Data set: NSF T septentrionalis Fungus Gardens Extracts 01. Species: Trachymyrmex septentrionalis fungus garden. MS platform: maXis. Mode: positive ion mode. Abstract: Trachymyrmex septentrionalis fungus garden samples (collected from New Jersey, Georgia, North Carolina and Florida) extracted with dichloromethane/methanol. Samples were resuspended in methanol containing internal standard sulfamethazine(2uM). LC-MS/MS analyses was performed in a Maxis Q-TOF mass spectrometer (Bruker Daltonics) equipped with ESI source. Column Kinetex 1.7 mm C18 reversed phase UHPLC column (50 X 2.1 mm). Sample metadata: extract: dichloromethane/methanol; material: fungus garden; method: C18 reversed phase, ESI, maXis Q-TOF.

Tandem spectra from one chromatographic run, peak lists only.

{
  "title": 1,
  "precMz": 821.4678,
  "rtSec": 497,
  "mz": [184.0758, 249.1525, 373.1086, 394.1939, 558.3204, 627.3782, 685.4468, 691.5216, 719.0310, 821.4587],
  "y": [10, 14, 10, 9, 9, 9, 8, 10, 10, 100]
}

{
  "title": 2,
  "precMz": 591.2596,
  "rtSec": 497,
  "mz": [225.1208, 262.1511, 473.3171, 487.2448, 530.3322, 531.2338, 532.2441, 533.2474, 563.2657, 591.2595],
  "y": [2, 2, 2, 3, 3, 5, 6, 3, 2, 100]
}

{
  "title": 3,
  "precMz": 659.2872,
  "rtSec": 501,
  "mz": [175.0326, 235.0982, 257.0765, 295.1198, 345.2549, 346.0914, 477.3902, 527.0179, 639.3152, 659.2855],
  "y": [7, 5, 5, 5, 7, 6, 5, 5, 12, 100]
}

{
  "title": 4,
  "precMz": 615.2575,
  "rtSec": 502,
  "mz": [208.1316, 243.1343, 244.1292, 253.1961, 310.0461, 316.1663, 539.2407, 540.2394, 612.4092, 613.3997],
  "y": [6, 8, 5, 5, 5, 6, 100, 20, 13, 9]
}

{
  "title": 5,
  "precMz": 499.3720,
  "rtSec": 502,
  "mz": [190.1198, 191.1059, 208.1297, 217.1023, 218.1204, 236.1258, 237.1356, 247.0979, 254.1393, 272.1326],
  "y": [65, 37, 60, 32, 41, 100, 95, 47, 85, 33]
}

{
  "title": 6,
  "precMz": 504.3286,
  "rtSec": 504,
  "mz": [236.1306, 254.1380, 255.1386, 305.1768, 332.1849, 388.2410, 392.2008, 444.3122, 445.3124, 504.3326],
  "y": [27, 45, 11, 22, 33, 11, 27, 45, 32, 100]
}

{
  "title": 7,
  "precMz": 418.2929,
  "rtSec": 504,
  "mz": [211.1183, 217.1884, 237.0912, 297.2240, 304.1527, 306.1655, 364.0807, 415.3094, 416.2773, 418.2922],
  "y": [12, 12, 16, 10, 15, 43, 13, 14, 16, 100]
}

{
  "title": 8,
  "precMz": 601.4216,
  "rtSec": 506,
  "mz": [186.1258, 214.1094, 431.1331, 447.2939, 473.6503, 505.3249, 506.3303, 521.3938, 543.3760, 563.3755],
  "y": [42, 45, 43, 53, 45, 100, 58, 63, 73, 51]
}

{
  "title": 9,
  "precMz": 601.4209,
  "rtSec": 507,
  "mz": [280.1269, 331.2031, 363.2730, 389.2532, 398.8437, 447.2886, 506.3878, 521.3845, 526.3376, 543.3814],
  "y": [53, 77, 60, 83, 46, 47, 49, 46, 52, 100]
}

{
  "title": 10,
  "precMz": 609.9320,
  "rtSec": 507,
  "mz": [242.1561, 302.2337, 389.2187, 389.2554, 487.3130, 496.2780, 533.4092, 607.2535, 608.2655, 608.3624],
  "y": [17, 23, 17, 20, 16, 17, 17, 100, 57, 20]
}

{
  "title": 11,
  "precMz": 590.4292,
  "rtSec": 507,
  "mz": [207.1503, 217.1422, 262.1439, 530.3358, 531.3438, 533.2544, 534.2413, 569.5315, 570.5360, 588.3440],
  "y": [19, 17, 21, 38, 20, 100, 20, 45, 61, 17]
}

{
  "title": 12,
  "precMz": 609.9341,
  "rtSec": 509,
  "mz": [191.1807, 261.1567, 308.1462, 380.2195, 389.2542, 422.1885, 453.2984, 505.3333, 563.3810, 607.4068],
  "y": [66, 50, 47, 42, 100, 65, 45, 65, 61, 43]
}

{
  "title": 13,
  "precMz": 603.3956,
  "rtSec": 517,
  "mz": [195.1162, 220.1825, 257.0354, 265.1829, 340.1513, 411.3560, 540.7870, 543.3824, 544.3834, 603.3923],
  "y": [14, 14, 12, 14, 12, 12, 11, 22, 26, 100]
}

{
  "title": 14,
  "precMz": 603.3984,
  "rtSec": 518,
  "mz": [270.1331, 381.2939, 390.2102, 409.2597, 417.1961, 493.3223, 521.4072, 522.3944, 543.3847, 603.3969],
  "y": [14, 20, 17, 17, 15, 15, 23, 15, 20, 100]
}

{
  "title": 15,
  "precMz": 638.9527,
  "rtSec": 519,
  "mz": [273.1731, 290.0356, 313.1982, 434.3311, 447.2960, 448.2924, 507.3446, 561.3716, 563.3748, 621.4042],
  "y": [47, 54, 68, 49, 100, 86, 79, 49, 60, 63]
}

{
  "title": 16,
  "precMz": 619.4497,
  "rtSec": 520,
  "mz": [217.1164, 273.2094, 309.2266, 310.2375, 394.1938, 395.4471, 501.2844, 583.4211, 617.4114, 619.4497],
  "y": [13, 12, 15, 11, 11, 11, 14, 12, 100, 15]
}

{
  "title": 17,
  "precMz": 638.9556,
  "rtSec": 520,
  "mz": [331.2188, 447.2910, 499.3320, 505.3442, 561.3580, 563.3755, 564.2604, 636.3884, 637.4102, 637.4413],
  "y": [85, 66, 47, 49, 51, 100, 59, 72, 50, 48]
}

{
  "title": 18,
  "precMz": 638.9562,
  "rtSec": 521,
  "mz": [371.2348, 535.2791, 552.2715, 563.3785, 579.2539, 580.2667, 595.2881, 621.2667, 621.4216, 636.2897],
  "y": [79, 59, 89, 100, 64, 60, 56, 64, 70, 48]
}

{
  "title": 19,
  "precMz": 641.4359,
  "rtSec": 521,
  "mz": [421.2378, 447.2878, 554.2772, 579.2699, 580.2714, 581.2727, 595.2776, 607.2449, 639.2846, 641.4322],
  "y": [10, 12, 9, 22, 12, 10, 9, 16, 64, 100]
}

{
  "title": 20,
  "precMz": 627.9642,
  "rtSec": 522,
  "mz": [223.0595, 233.1776, 235.0873, 244.1363, 262.1584, 329.1929, 389.2477, 421.2558, 509.3418, 563.3731],
  "y": [23, 24, 21, 22, 23, 21, 100, 24, 25, 59]
}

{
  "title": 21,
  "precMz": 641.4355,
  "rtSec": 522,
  "mz": [233.1697, 535.2739, 553.2626, 562.2468, 579.2574, 608.2507, 621.2791, 621.4286, 639.2795, 641.4366],
  "y": [14, 17, 15, 13, 13, 18, 22, 15, 100, 87]
}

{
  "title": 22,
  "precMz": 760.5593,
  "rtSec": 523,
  "mz": [184.0740, 185.0771, 186.0799, 239.2343, 270.1177, 272.2607, 290.2436, 575.4969, 576.5067, 621.4816],
  "y": [100, 14, 15, 13, 9, 13, 10, 48, 14, 11]
}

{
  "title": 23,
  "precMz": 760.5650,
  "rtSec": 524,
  "mz": [184.0736, 185.0738, 272.2569, 290.2436, 313.2741, 413.2845, 575.5046, 576.5037, 577.5114, 591.4985],
  "y": [100, 17, 8, 9, 7, 6, 44, 15, 13, 7]
}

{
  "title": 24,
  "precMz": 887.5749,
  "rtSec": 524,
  "mz": [549.2496, 591.2539, 592.2462, 608.2621, 609.2786, 610.2701, 611.2855, 830.4872, 885.7476, 887.5718],
  "y": [20, 26, 14, 33, 100, 36, 16, 15, 28, 72]
}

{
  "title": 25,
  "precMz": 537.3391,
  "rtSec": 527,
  "mz": [191.1522, 221.1154, 225.0436, 236.1304, 254.1397, 268.1811, 313.1693, 351.2301, 535.3329, 537.3373],
  "y": [15, 17, 18, 56, 31, 15, 15, 16, 27, 100]
}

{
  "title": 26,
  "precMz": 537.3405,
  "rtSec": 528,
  "mz": [195.0671, 208.1305, 211.0583, 213.0780, 224.0657, 235.2490, 236.1319, 319.1982, 535.3157, 537.3398],
  "y": [19, 31, 39, 18, 19, 19, 23, 20, 24, 100]
}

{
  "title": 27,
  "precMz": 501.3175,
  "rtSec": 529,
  "mz": [201.0968, 212.0871, 230.9407, 231.1401, 365.1021, 377.3603, 415.3264, 458.1590, 465.0617, 501.3191],
  "y": [3, 4, 3, 3, 3, 2, 3, 2, 3, 100]
}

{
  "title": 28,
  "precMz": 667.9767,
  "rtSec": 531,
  "mz": [220.0629, 257.1876, 311.2973, 365.2769, 386.2440, 389.2559, 621.4153, 664.4164, 665.4197, 665.5735],
  "y": [36, 46, 35, 36, 44, 100, 38, 38, 99, 63]
}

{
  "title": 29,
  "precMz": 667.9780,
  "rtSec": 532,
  "mz": [310.1182, 317.2031, 331.2018, 389.2642, 447.2841, 621.4185, 662.4820, 664.5366, 665.2884, 665.4208],
  "y": [41, 36, 47, 62, 100, 52, 38, 41, 45, 43]
}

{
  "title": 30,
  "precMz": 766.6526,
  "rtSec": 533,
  "mz": [184.0679, 281.2659, 500.4007, 502.4138, 603.5385, 609.1962, 763.4619, 764.4616, 764.6284, 766.6506],
  "y": [9, 10, 10, 26, 11, 9, 22, 15, 14, 100]
}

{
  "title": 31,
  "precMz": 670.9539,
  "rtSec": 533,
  "mz": [331.2113, 389.2549, 390.2566, 447.2908, 448.2932, 505.3336, 563.3861, 575.5031, 652.4864, 670.9587],
  "y": [10, 13, 11, 13, 11, 13, 11, 31, 11, 100]
}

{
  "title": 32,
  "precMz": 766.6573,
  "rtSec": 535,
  "mz": [184.0726, 500.3886, 502.4089, 589.5444, 596.3173, 703.4366, 763.4499, 763.6292, 764.4561, 766.6518],
  "y": [23, 30, 39, 14, 11, 15, 25, 11, 21, 100]
}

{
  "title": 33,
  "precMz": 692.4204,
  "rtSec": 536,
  "mz": [184.0711, 251.0781, 285.1297, 306.1707, 423.3150, 472.4713, 575.4941, 649.4216, 689.4919, 692.4210],
  "y": [6, 4, 3, 3, 3, 3, 3, 3, 3, 100]
}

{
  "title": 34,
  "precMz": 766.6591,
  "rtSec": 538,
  "mz": [184.0739, 317.1452, 500.3895, 502.4036, 575.5042, 623.4987, 624.5089, 763.4515, 764.4733, 766.6534],
  "y": [24, 10, 20, 28, 12, 15, 15, 16, 13, 100]
}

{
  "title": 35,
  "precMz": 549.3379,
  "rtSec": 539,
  "mz": [183.0700, 185.0803, 186.0871, 251.1495, 305.1790, 379.2051, 437.2124, 439.2201, 491.3332, 549.3423],
  "y": [36, 75, 31, 20, 18, 21, 100, 28, 92, 73]
}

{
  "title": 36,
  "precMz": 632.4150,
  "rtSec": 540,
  "mz": [211.0573, 308.1494, 317.2146, 461.2635, 482.3649, 516.3266, 572.3930, 573.3955, 629.3821, 632.4113],
  "y": [14, 15, 14, 14, 15, 17, 93, 31, 14, 100]
}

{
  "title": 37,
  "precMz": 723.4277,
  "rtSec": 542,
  "mz": [195.0717, 237.1139, 238.1181, 255.1246, 297.1290, 298.1366, 318.1677, 465.3390, 721.4301, 723.4282],
  "y": [15, 100, 18, 16, 34, 33, 18, 15, 19, 60]
}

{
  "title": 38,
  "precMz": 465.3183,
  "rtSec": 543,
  "mz": [239.0528, 241.0776, 292.1585, 324.1503, 351.1748, 353.1982, 405.3039, 426.2788, 463.3002, 465.3217],
  "y": [6, 7, 9, 7, 18, 12, 6, 8, 17, 100]
}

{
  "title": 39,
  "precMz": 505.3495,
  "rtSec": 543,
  "mz": [191.1027, 221.1461, 237.0285, 265.2178, 281.1141, 333.0867, 393.2237, 394.2307, 503.3302, 505.3458],
  "y": [7, 6, 6, 7, 10, 6, 37, 8, 14, 100]
}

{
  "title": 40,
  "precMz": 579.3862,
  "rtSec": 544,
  "mz": [335.1504, 411.1880, 423.4644, 446.2437, 447.2468, 465.2437, 467.2638, 468.2630, 577.3740, 579.3851],
  "y": [10, 13, 10, 9, 17, 52, 37, 13, 73, 100]
}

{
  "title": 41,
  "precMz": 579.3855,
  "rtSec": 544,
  "mz": [285.2426, 449.2430, 450.2553, 465.2497, 466.2420, 467.2643, 469.2710, 505.3128, 577.3692, 579.3842],
  "y": [7, 6, 7, 17, 13, 18, 7, 10, 71, 100]
}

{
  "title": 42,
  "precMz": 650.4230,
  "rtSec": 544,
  "mz": [225.1163, 241.1113, 456.3031, 508.4026, 568.4206, 569.4280, 590.4044, 591.4074, 592.4160, 650.4157],
  "y": [15, 15, 24, 13, 51, 17, 100, 45, 19, 39]
}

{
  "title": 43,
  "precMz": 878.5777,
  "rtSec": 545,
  "mz": [415.1727, 416.1789, 471.2382, 472.2468, 527.3018, 528.3029, 563.2226, 581.2416, 583.3650, 619.2939],
  "y": [100, 26, 79, 24, 95, 31, 22, 31, 25, 23]
}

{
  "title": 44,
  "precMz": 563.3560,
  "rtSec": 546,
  "mz": [179.0667, 197.0828, 215.0975, 282.2762, 285.0385, 393.2176, 503.3295, 504.3297, 505.3550, 563.3591],
  "y": [18, 34, 17, 18, 17, 31, 82, 19, 22, 100]
}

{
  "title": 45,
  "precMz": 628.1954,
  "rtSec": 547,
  "mz": [223.0625, 225.0409, 266.1389, 267.0001, 285.0097, 299.0605, 355.0688, 356.0712, 357.0687, 359.0279],
  "y": [37, 27, 23, 24, 51, 52, 100, 39, 24, 35]
}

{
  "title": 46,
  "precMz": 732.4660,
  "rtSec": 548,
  "mz": [260.1615, 261.1718, 306.1701, 311.1452, 560.3068, 620.3400, 671.4671, 672.4431, 673.4388, 732.4610],
  "y": [7, 6, 19, 5, 6, 6, 10, 27, 6, 100]
}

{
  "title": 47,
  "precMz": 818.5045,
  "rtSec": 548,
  "mz": [184.0733, 316.1220, 332.1841, 392.2158, 393.0526, 453.2429, 758.4857, 759.4808, 816.4729, 818.5018],
  "y": [34, 6, 12, 5, 5, 6, 22, 15, 6, 100]
}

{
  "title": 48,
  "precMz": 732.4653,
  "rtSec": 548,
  "mz": [184.0702, 260.1637, 288.1520, 306.1708, 324.1808, 620.3301, 649.4839, 672.4444, 673.4438, 732.4656],
  "y": [12, 12, 7, 13, 7, 9, 5, 29, 8, 100]
}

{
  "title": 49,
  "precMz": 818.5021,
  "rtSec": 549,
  "mz": [184.0749, 246.1443, 332.1900, 393.2122, 757.4922, 758.4944, 759.4777, 760.4683, 815.7806, 818.4980],
  "y": [30, 8, 17, 8, 13, 18, 12, 10, 7, 100]
}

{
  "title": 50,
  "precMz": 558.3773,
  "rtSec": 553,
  "mz": [197.0800, 254.1370, 334.1266, 388.2444, 446.2517, 447.2516, 448.2667, 500.3719, 501.3798, 558.3742],
  "y": [74, 38, 48, 37, 61, 36, 49, 47, 38, 100]
}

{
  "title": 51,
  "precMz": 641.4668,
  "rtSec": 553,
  "mz": [189.1263, 234.1467, 235.1305, 244.1311, 262.1439, 278.1379, 280.1548, 281.1452, 298.1633, 477.3165],
  "y": [26, 50, 26, 26, 50, 34, 100, 25, 65, 87]
}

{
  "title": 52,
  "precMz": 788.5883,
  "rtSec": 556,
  "mz": [184.0745, 257.2235, 273.2243, 275.2314, 290.2480, 300.2863, 308.2602, 590.5125, 600.5068, 608.5253],
  "y": [100, 51, 53, 46, 64, 97, 51, 41, 41, 36]
}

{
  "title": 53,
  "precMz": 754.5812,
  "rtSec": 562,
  "mz": [184.0734, 217.1035, 274.2538, 275.2426, 292.2612, 365.1328, 413.2669, 414.2684, 751.4612, 752.6537],
  "y": [100, 19, 46, 17, 14, 30, 25, 25, 23, 41]
}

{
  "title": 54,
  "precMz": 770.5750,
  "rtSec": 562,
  "mz": [184.0745, 283.2811, 288.1578, 290.2467, 291.2476, 413.2642, 420.3446, 421.3536, 766.6490, 767.6644],
  "y": [100, 39, 17, 18, 22, 23, 39, 25, 55, 33]
}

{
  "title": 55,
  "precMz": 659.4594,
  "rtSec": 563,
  "mz": [358.1677, 381.2711, 577.4608, 599.4460, 600.4349, 656.4561, 656.4806, 657.4305, 657.4614, 659.4514],
  "y": [24, 35, 72, 77, 68, 38, 34, 26, 28, 100]
}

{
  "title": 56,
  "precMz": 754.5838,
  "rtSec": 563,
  "mz": [184.0739, 276.2437, 311.1110, 397.3625, 413.2795, 556.5013, 751.4645, 752.4620, 752.5069, 752.6440],
  "y": [69, 17, 19, 22, 40, 16, 31, 25, 27, 100]
}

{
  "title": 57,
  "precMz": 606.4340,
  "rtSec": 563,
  "mz": [235.1288, 258.1496, 276.1582, 322.1649, 336.1811, 364.1747, 434.2967, 448.3024, 494.3154, 606.4397],
  "y": [20, 17, 100, 55, 66, 28, 15, 19, 27, 27]
}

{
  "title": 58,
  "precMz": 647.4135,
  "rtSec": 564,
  "mz": [235.1310, 236.1367, 263.1281, 270.1910, 281.1379, 464.2620, 538.3387, 587.3961, 645.4558, 647.4085],
  "y": [34, 14, 23, 19, 32, 13, 29, 35, 27, 100]
}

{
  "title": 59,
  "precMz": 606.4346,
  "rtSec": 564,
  "mz": [217.1239, 258.1465, 276.1608, 322.1677, 323.1667, 336.1800, 337.1774, 364.1711, 434.2889, 606.4278],
  "y": [34, 48, 100, 38, 30, 73, 31, 22, 63, 54]
}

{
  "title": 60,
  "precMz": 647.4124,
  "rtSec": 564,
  "mz": [263.1310, 281.1340, 426.2068, 475.2722, 538.3443, 588.5575, 644.3970, 645.4385, 645.4789, 647.4104],
  "y": [21, 63, 15, 23, 27, 20, 16, 21, 18, 100]
}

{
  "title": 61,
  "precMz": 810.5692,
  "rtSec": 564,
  "mz": [184.0736, 384.1611, 666.4136, 667.4203, 668.4238, 778.5518, 792.5547, 793.5608, 808.5325, 810.5652],
  "y": [19, 9, 100, 40, 14, 8, 14, 7, 10, 18]
}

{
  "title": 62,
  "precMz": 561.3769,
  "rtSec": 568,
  "mz": [237.1146, 282.2762, 303.1777, 310.3130, 319.1764, 449.2584, 450.2540, 558.4461, 559.5277, 561.3732],
  "y": [27, 14, 9, 11, 8, 14, 14, 15, 10, 100]
}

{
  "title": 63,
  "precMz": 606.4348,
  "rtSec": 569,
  "mz": [217.1225, 258.1500, 259.1543, 276.1588, 277.1609, 322.1641, 336.1803, 382.1909, 434.2923, 606.4396],
  "y": [25, 64, 26, 100, 33, 95, 26, 26, 43, 35]
}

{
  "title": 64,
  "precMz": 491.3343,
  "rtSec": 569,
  "mz": [230.1845, 257.1835, 376.2483, 377.1888, 379.2138, 380.2112, 451.3592, 489.3012, 489.3308, 491.3354],
  "y": [11, 13, 11, 11, 32, 19, 20, 12, 13, 100]
}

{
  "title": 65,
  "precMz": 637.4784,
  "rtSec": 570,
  "mz": [223.1432, 269.1523, 311.1597, 353.2054, 364.2676, 381.2757, 423.2841, 441.2986, 465.3341, 553.4216],
  "y": [100, 65, 50, 54, 34, 92, 70, 50, 85, 46]
}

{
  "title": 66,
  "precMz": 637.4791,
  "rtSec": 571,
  "mz": [223.1453, 311.1582, 353.2078, 381.2755, 382.2790, 423.2859, 441.2990, 465.3302, 553.4188, 577.4584],
  "y": [37, 45, 28, 100, 29, 38, 65, 54, 27, 43]
}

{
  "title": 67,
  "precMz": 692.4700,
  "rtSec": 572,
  "mz": [203.1308, 520.3333, 530.5338, 548.5402, 553.5027, 575.5051, 580.3405, 610.4639, 632.4489, 692.4725],
  "y": [12, 17, 21, 32, 12, 13, 12, 11, 28, 100]
}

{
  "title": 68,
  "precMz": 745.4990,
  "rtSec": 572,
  "mz": [184.0760, 241.0692, 601.5187, 602.5154, 603.5311, 604.5467, 663.4951, 685.4760, 686.4785, 745.4952],
  "y": [31, 21, 49, 23, 48, 15, 22, 59, 18, 100]
}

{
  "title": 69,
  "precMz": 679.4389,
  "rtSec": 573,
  "mz": [193.0836, 237.0776, 239.0936, 257.0999, 313.1691, 617.3988, 619.4188, 676.4604, 677.4185, 679.4395],
  "y": [14, 18, 23, 10, 15, 9, 13, 9, 58, 100]
}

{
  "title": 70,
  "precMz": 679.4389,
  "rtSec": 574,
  "mz": [177.0911, 193.0863, 221.0786, 237.0749, 239.0906, 240.0941, 507.2914, 567.3085, 677.4246, 679.4413],
  "y": [11, 10, 13, 17, 47, 11, 11, 13, 26, 100]
}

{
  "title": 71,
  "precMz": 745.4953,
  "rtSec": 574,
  "mz": [184.0721, 241.0708, 601.5137, 602.5289, 603.5343, 604.5344, 635.4444, 685.4742, 686.4856, 745.4950],
  "y": [34, 31, 39, 32, 45, 30, 27, 40, 26, 100]
}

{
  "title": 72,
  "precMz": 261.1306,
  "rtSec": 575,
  "mz": [218.1299, 256.8904, 261.1296],
  "y": [15, 7, 100]
}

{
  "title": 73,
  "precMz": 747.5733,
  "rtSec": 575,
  "mz": [184.0743, 602.5157, 603.5295, 604.5350, 605.5392, 635.4467, 663.5012, 685.4645, 745.4903, 747.5717],
  "y": [12, 5, 10, 15, 10, 10, 8, 8, 15, 100]
}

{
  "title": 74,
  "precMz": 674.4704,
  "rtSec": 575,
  "mz": [193.0904, 219.0654, 237.0749, 239.0909, 257.1051, 313.1651, 575.5089, 617.3970, 672.4532, 674.4614],
  "y": [36, 22, 52, 63, 48, 28, 24, 26, 61, 100]
}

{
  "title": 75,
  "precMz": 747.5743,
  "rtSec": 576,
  "mz": [184.0727, 603.5267, 604.5412, 677.4659, 685.4804, 687.4737, 744.5462, 745.4985, 745.5541, 747.5759],
  "y": [19, 21, 14, 7, 8, 7, 7, 17, 14, 100]
}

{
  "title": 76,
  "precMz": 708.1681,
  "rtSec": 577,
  "mz": [301.0547, 341.0195, 355.0642, 357.0661, 358.0661, 359.0296, 360.0298, 361.0330, 611.5038, 708.1708],
  "y": [17, 14, 19, 36, 23, 15, 19, 14, 16, 100]
}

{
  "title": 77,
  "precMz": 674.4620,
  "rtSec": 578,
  "mz": [228.0943, 239.0925, 266.1393, 294.1370, 335.2183, 391.2844, 421.2563, 477.3123, 576.5032, 674.4574],
  "y": [16, 21, 20, 90, 33, 60, 41, 30, 19, 100]
}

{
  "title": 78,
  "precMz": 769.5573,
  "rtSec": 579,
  "mz": [184.0734, 306.1754, 316.1564, 332.1430, 334.1634, 352.1721, 502.4128, 766.6492, 767.5109, 767.6630],
  "y": [43, 30, 39, 22, 100, 49, 25, 31, 23, 54]
}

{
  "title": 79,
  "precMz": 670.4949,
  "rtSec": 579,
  "mz": [202.1241, 228.0904, 250.1445, 266.1358, 294.1329, 308.1504, 350.1989, 396.2657, 480.3292, 610.4758],
  "y": [25, 17, 29, 22, 100, 16, 18, 18, 16, 30]
}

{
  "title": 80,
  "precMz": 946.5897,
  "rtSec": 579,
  "mz": [217.1118, 218.1082, 259.1317, 301.2161, 426.2240, 427.1789, 522.1482, 563.4302, 886.6219, 946.5878],
  "y": [5, 9, 6, 7, 6, 6, 6, 8, 8, 100]
}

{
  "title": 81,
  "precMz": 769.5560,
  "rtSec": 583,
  "mz": [288.1623, 306.1672, 316.1570, 332.1507, 334.1659, 335.1689, 352.1716, 353.1781, 766.6493, 767.6570],
  "y": [23, 20, 22, 17, 100, 16, 64, 20, 14, 18]
}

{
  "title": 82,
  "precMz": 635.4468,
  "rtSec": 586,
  "mz": [339.2962, 409.1769, 410.1877, 411.1943, 505.3117, 521.3082, 522.3098, 523.3167, 633.4295, 635.4479],
  "y": [12, 14, 7, 9, 11, 49, 7, 20, 72, 100]
}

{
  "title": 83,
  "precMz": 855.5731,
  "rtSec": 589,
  "mz": [415.2209, 416.2242, 429.3771, 433.2421, 477.3256, 481.3905, 579.2295, 691.4456, 795.5438, 855.5698],
  "y": [57, 22, 17, 19, 18, 18, 20, 24, 21, 100]
}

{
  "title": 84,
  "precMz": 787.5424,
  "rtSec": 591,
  "mz": [184.0725, 187.0772, 248.1399, 615.4084, 705.5467, 706.5511, 727.5364, 728.5205, 732.5150, 787.5464],
  "y": [37, 8, 8, 7, 34, 9, 22, 32, 7, 100]
}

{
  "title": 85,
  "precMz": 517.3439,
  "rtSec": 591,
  "mz": [181.0544, 251.0503, 271.1958, 307.1114, 308.1171, 335.2165, 363.1708, 364.1710, 407.2419, 408.2341],
  "y": [8, 13, 7, 62, 12, 5, 100, 23, 19, 6]
}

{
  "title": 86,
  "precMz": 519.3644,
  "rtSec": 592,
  "mz": [251.0440, 307.1135, 363.1706, 364.1742, 407.2337, 408.2478, 409.2555, 485.3250, 517.4467, 519.3624],
  "y": [8, 26, 19, 15, 35, 30, 6, 7, 6, 100]
}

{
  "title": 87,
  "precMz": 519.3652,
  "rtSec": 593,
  "mz": [207.1819, 251.0432, 264.0634, 307.1093, 363.1733, 364.1796, 407.2377, 408.2553, 419.2557, 519.3646],
  "y": [7, 5, 5, 15, 20, 6, 30, 6, 5, 100]
}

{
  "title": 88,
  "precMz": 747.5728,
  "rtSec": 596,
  "mz": [184.0703, 195.0012, 223.0597, 576.5290, 604.5321, 633.4287, 635.4520, 636.4481, 745.5677, 747.5696],
  "y": [7, 6, 5, 6, 9, 5, 5, 7, 20, 100]
}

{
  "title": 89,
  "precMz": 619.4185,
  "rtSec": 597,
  "mz": [197.0071, 209.1161, 241.1029, 269.1884, 289.9387, 464.3230, 507.2966, 508.3015, 617.1154, 619.4250],
  "y": [16, 14, 18, 14, 14, 13, 65, 15, 16, 100]
}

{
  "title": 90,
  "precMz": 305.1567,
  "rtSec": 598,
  "mz": [204.1252, 212.8848, 256.8975, 305.1585],
  "y": [12, 14, 6, 100]
}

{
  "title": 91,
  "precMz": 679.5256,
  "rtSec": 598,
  "mz": [279.1323, 335.2028, 391.2577, 392.2617, 409.2682, 465.3278, 483.3439, 521.3938, 522.3953, 595.4726],
  "y": [44, 10, 100, 32, 14, 26, 14, 27, 16, 23]
}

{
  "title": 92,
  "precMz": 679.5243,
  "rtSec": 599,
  "mz": [335.1970, 336.1992, 391.2589, 392.2639, 409.2672, 465.3311, 521.3950, 595.4654, 596.4758, 679.5213],
  "y": [82, 31, 100, 49, 23, 69, 59, 46, 26, 32]
}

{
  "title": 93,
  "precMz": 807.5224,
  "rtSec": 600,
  "mz": [184.0852, 265.1075, 373.2109, 463.2921, 746.4819, 747.4943, 748.5005, 748.5366, 805.5321, 807.5271],
  "y": [10, 19, 12, 14, 15, 12, 15, 13, 37, 100]
}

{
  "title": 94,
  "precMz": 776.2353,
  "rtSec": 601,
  "mz": [223.0644, 285.0083, 299.0624, 300.0587, 341.0166, 355.0695, 356.0717, 359.0289, 360.0264, 429.0868],
  "y": [17, 24, 44, 13, 23, 100, 36, 40, 14, 22]
}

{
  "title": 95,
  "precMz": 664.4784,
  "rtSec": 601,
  "mz": [380.2108, 396.2360, 440.2222, 492.3289, 551.5032, 552.3515, 553.3522, 661.4782, 662.4778, 664.4812],
  "y": [12, 14, 29, 16, 12, 76, 22, 17, 15, 100]
}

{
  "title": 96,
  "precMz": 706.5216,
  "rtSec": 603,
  "mz": [309.2029, 326.1717, 357.0781, 483.2797, 550.4052, 594.4095, 645.4860, 646.4618, 703.5127, 706.5212],
  "y": [29, 19, 18, 16, 21, 51, 16, 23, 16, 100]
}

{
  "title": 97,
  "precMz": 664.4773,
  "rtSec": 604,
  "mz": [334.2012, 380.2043, 440.2236, 492.3312, 550.3710, 552.3553, 553.3555, 554.3536, 662.4962, 664.4760],
  "y": [7, 14, 17, 13, 7, 65, 27, 6, 14, 100]
}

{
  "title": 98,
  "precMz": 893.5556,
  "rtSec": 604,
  "mz": [404.1751, 406.1857, 429.3748, 539.2393, 539.2961, 540.2419, 615.2566, 617.2629, 889.5882, 893.5559],
  "y": [6, 10, 10, 100, 7, 32, 25, 9, 7, 15]
}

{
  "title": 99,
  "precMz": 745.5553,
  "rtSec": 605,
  "mz": [262.2585, 299.0660, 300.0634, 512.4294, 521.2995, 603.5167, 603.5417, 605.5435, 633.4340, 745.5628],
  "y": [11, 7, 8, 7, 7, 9, 9, 6, 35, 100]
}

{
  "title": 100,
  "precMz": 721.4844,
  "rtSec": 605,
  "mz": [267.0846, 285.0956, 308.1496, 332.1549, 350.1653, 438.2866, 549.3373, 661.4630, 719.4702, 721.4948],
  "y": [23, 24, 43, 20, 12, 11, 13, 36, 82, 100]
}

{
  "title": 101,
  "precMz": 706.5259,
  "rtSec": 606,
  "mz": [306.1343, 324.1420, 418.2607, 419.2636, 482.2821, 548.3979, 594.4023, 595.3989, 596.4050, 706.5233],
  "y": [13, 7, 8, 9, 16, 7, 66, 15, 9, 100]
}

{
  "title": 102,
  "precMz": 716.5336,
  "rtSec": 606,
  "mz": [219.0636, 249.0812, 250.0823, 265.0748, 267.0865, 268.0918, 285.0954, 424.2803, 425.2745, 575.4972],
  "y": [12, 29, 14, 38, 100, 30, 38, 14, 20, 14]
}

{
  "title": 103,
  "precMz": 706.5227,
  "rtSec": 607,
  "mz": [265.1781, 306.1343, 370.1505, 418.2611, 438.2777, 482.2725, 594.4000, 595.4028, 596.4108, 706.5250],
  "y": [10, 8, 8, 7, 16, 16, 64, 15, 11, 100]
}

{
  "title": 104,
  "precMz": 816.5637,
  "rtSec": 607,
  "mz": [283.1179, 284.1216, 362.1585, 517.3919, 754.5248, 756.5255, 756.5860, 757.5449, 814.5378, 816.5560],
  "y": [43, 7, 9, 9, 9, 19, 7, 8, 24, 100]
}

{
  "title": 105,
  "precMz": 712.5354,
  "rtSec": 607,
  "mz": [221.0818, 249.0741, 265.0660, 267.0797, 294.1342, 322.1267, 350.1938, 368.2076, 424.2713, 442.2829],
  "y": [24, 20, 19, 36, 46, 22, 31, 38, 100, 19]
}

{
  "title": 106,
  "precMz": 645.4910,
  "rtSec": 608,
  "mz": [177.0878, 193.1214, 265.1791, 286.1421, 304.1554, 309.2040, 337.2329, 378.2299, 469.3556, 643.5209],
  "y": [100, 19, 47, 15, 16, 30, 22, 29, 10, 10]
}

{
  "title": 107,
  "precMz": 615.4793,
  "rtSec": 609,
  "mz": [177.0895, 193.1200, 237.1449, 309.2025, 310.2042, 337.2344, 338.2385, 469.3477, 470.3500, 497.3811],
  "y": [100, 57, 8, 26, 6, 45, 9, 27, 9, 8]
}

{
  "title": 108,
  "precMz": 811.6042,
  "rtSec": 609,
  "mz": [316.1546, 320.1518, 338.1587, 344.1495, 360.1490, 362.1602, 363.1622, 380.1703, 381.1748, 436.2300],
  "y": [19, 12, 12, 11, 15, 100, 17, 43, 18, 29]
}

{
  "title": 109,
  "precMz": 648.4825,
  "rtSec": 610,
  "mz": [177.0905, 190.1246, 245.1157, 286.1434, 304.1541, 322.1655, 332.2196, 337.2298, 378.2270, 406.2186],
  "y": [25, 23, 35, 100, 49, 34, 26, 28, 86, 52]
}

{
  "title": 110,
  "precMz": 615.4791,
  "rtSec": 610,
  "mz": [177.0891, 178.0988, 193.1192, 195.0644, 209.1506, 223.0598, 241.0708, 309.2033, 337.2337, 469.3601],
  "y": [100, 12, 80, 12, 17, 31, 36, 44, 59, 24]
}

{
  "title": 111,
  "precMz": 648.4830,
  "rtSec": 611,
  "mz": [190.1215, 245.1168, 286.1433, 304.1544, 322.1644, 350.1610, 378.2273, 379.2305, 406.2203, 434.2914],
  "y": [31, 24, 100, 36, 37, 24, 95, 20, 38, 17]
}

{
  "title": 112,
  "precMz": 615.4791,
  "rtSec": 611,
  "mz": [177.0890, 178.0895, 193.1153, 195.0651, 221.0479, 241.0705, 309.2074, 337.2320, 469.3542, 507.3241],
  "y": [100, 26, 37, 29, 26, 23, 38, 48, 38, 16]
}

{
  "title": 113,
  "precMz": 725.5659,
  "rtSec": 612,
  "mz": [237.0759, 244.1329, 245.1446, 246.1479, 290.1371, 292.1606, 308.1553, 318.1367, 336.1439, 340.2121],
  "y": [19, 37, 15, 59, 81, 20, 44, 41, 100, 36]
}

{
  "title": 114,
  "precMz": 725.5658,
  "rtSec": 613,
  "mz": [228.0830, 246.1474, 290.1396, 316.1153, 318.1331, 336.1435, 337.1443, 340.2184, 452.3330, 554.4054],
  "y": [44, 32, 60, 26, 38, 100, 24, 28, 38, 31]
}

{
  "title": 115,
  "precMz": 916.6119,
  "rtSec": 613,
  "mz": [360.1948, 378.1898, 379.2049, 551.2610, 638.2844, 639.2803, 856.6075, 873.5910, 914.5919, 916.6133],
  "y": [7, 10, 8, 13, 7, 11, 10, 7, 14, 100]
}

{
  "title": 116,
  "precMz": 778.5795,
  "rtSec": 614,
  "mz": [223.0668, 299.0679, 341.0179, 355.0658, 359.0208, 497.3102, 506.3120, 775.5243, 776.5368, 778.5781],
  "y": [2, 2, 2, 3, 2, 2, 2, 13, 11, 100]
}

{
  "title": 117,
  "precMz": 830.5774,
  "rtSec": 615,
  "mz": [259.1007, 272.1666, 293.2083, 332.1527, 334.1631, 335.1699, 346.1579, 770.5433, 828.5480, 830.5747],
  "y": [3, 4, 3, 4, 10, 9, 4, 8, 8, 100]
}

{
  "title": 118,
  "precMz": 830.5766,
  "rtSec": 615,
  "mz": [251.1284, 334.1610, 335.1658, 352.1743, 353.1740, 705.4983, 770.5548, 771.5607, 828.5580, 830.5767],
  "y": [6, 10, 6, 3, 4, 4, 14, 5, 14, 100]
}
